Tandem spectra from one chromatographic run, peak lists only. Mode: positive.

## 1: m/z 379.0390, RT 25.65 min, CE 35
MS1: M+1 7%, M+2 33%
309.986 (31), 310.993 (100)

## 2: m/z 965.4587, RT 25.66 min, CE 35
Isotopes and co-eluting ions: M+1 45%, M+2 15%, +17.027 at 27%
456.165 (7), 502.377 (9), 522.442 (10), 549.868 (10), 572.406 (20), 623.695 (4), 627.406 (9), 658.486 (12), 704.463 (3), 719.451 (7), 775.723 (12), 790.483 (7), 803.695 (8), 826.289 (9), 832.070 (12), 836.526 (7), 866.983 (11), 873.213 (52), 917.961 (100), 933.444 (20), 943.324 (10), 947.239 (55)

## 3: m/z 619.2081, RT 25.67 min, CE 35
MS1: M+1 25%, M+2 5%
178.994 (5), 211.172 (2), 233.124 (5), 258.928 (3), 293.113 (5), 294.792 (15), 300.127 (6), 301.302 (2), 308.067 (100), 309.125 (14), 311.312 (3), 312.239 (2), 314.257 (4), 325.122 (5), 456.412 (4), 457.016 (3), 469.199 (2), 470.681 (2), 471.373 (8), 472.422 (2), 486.661 (2), 502.295 (4), 505.186 (2), 558.509 (5), 587.314 (2), 600.276 (6), 601.319 (6), 610.649 (2)

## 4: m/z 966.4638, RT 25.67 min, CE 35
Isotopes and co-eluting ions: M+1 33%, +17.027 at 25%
310.161 (6), 311.105 (17), 315.302 (5), 373.212 (4), 394.196 (4), 463.216 (5), 619.059 (4), 700.956 (3), 739.465 (4), 740.859 (10), 752.514 (10), 794.923 (44), 832.288 (9), 853.895 (7), 880.845 (23), 906.478 (18), 918.595 (17), 922.648 (3), 924.700 (8), 930.093 (100), 930.934 (5), 937.526 (20), 947.630 (42), 948.386 (21)

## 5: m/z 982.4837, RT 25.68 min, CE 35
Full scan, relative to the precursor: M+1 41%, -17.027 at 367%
281.898 (28), 326.087 (19), 426.167 (13), 479.009 (19), 481.209 (47), 540.218 (37), 578.636 (21), 644.156 (13), 658.409 (39), 684.651 (24), 736.947 (12), 756.261 (33), 820.043 (46), 853.246 (9), 928.461 (12), 945.440 (100), 950.349 (100), 964.885 (52)

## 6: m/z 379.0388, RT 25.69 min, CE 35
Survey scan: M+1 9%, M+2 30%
309.991 (32), 310.967 (100)

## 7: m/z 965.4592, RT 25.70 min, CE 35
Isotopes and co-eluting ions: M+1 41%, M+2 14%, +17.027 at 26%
317.225 (43), 438.477 (5), 486.581 (9), 555.924 (15), 593.171 (19), 603.320 (22), 623.604 (30), 640.410 (6), 648.252 (8), 684.343 (16), 701.510 (4), 718.508 (27), 740.335 (5), 746.588 (17), 762.536 (12), 772.695 (20), 780.484 (10), 789.225 (13), 800.700 (6), 803.212 (12), 828.724 (47), 854.985 (7), 899.541 (10), 944.765 (100), 947.641 (29)

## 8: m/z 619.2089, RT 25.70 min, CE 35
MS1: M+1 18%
179.035 (8), 233.033 (5), 259.105 (4), 293.309 (3), 294.940 (22), 300.186 (25), 301.243 (6), 308.055 (100), 309.049 (18), 311.354 (5), 315.218 (3), 324.938 (11), 374.668 (3), 407.491 (4), 436.733 (5), 447.738 (4), 456.705 (14), 470.382 (7), 471.271 (16), 472.489 (4), 494.147 (4), 502.446 (5), 547.292 (4), 556.128 (5), 578.598 (5), 587.269 (5), 600.710 (13), 601.531 (4)

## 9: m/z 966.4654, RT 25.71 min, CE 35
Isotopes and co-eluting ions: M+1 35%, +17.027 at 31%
294.060 (42), 317.296 (21), 467.273 (47), 478.232 (20), 529.247 (14), 687.459 (85), 740.718 (50), 772.357 (48), 785.749 (100), 804.111 (92), 812.948 (35), 860.838 (20), 881.045 (66), 887.117 (75), 916.131 (50), 948.468 (69)

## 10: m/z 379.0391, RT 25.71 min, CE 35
309.988 (31), 310.954 (100)

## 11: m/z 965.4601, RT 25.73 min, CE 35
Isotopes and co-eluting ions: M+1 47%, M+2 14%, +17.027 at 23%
361.228 (37), 461.964 (18), 510.955 (29), 604.416 (19), 620.586 (31), 622.795 (17), 627.294 (25), 641.075 (57), 654.845 (10), 655.623 (31), 681.363 (20), 740.506 (18), 749.568 (8), 751.353 (33), 762.421 (20), 794.540 (9), 802.984 (39), 825.351 (21), 911.283 (10), 929.328 (100), 933.257 (91), 948.050 (68)

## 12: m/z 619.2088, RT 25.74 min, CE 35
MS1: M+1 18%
272.065 (12), 293.269 (19), 295.211 (37), 300.168 (75), 301.284 (26), 308.055 (100), 309.269 (66), 395.334 (11), 405.085 (12), 435.280 (30), 437.412 (11), 453.431 (39), 456.855 (51), 465.305 (29), 471.218 (12), 485.400 (15), 487.125 (22), 502.389 (11), 510.855 (11), 521.469 (26), 528.949 (27), 533.014 (13), 553.964 (49), 573.025 (23), 581.169 (13), 587.202 (18), 600.480 (19), 601.435 (40)

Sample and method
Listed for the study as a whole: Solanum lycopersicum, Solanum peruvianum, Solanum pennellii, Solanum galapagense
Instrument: LTQ-FT (Thermo Fisher Scientific)
Sample: cultivar: LA3858; tissue: fruit; organism: Solanum peruvianum
Project: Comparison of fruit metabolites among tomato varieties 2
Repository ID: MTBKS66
